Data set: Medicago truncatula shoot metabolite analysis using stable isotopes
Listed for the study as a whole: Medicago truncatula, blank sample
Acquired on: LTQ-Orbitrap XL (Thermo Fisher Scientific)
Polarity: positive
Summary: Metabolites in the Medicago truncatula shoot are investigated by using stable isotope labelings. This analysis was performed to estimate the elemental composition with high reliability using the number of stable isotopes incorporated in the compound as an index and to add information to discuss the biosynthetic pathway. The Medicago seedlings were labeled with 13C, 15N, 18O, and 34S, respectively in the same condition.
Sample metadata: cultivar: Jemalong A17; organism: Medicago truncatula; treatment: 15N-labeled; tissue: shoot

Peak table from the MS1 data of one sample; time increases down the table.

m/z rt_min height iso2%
335.095 9.89 2.4e5 -
303.203 9.89 2.3e5 -
220.121 9.89 1.8e5 -
295.102 9.89 1.6e5 -
607.209 9.89 1.5e5 -
313.113 9.89 1.2e5 -
259.079 9.92 7.4e5 -
321.116 9.92 7.1e5 -
237.097 9.92 7.0e5 -
239.072 9.92 6.8e5 -
299.134 9.92 6.2e5 -
154.061 9.92 5.8e5 -
133.032 9.92 5.2e5 -
238.074 9.92 5.1e5 -
310.085 9.92 3.3e5 -
137.081 9.92 3.2e5 -
353.156 9.92 3.1e5 -
157.042 9.92 3.0e5 -
101.060 9.92 2.2e5 -
135.065 9.92 2.1e5 -
107.070 9.92 1.9e5 -
275.053 9.92 1.6e5 -
105.050 9.92 1.5e5 -
343.106 9.92 1.2e5 -
219.086 9.92 1.2e5 -
121.086 9.92 1.2e5 -
282.155 9.95 2.0e5 -
144.541 10.09 2.1e5 -
193.034 10.15 3.9e5 -
283.114 10.15 3.5e5 3
230.990 10.15 1.9e5 -
220.042 10.15 1.9e5 -
288.069 10.15 1.8e5 -
266.087 10.15 1.7e5 -
439.076 10.15 1.7e5 -
407.044 10.15 1.4e5 -
212.008 10.15 1.3e5 -
423.111 10.15 1.3e5 -
316.055 10.15 1.2e5 -
222.061 10.18 1.9e5 -
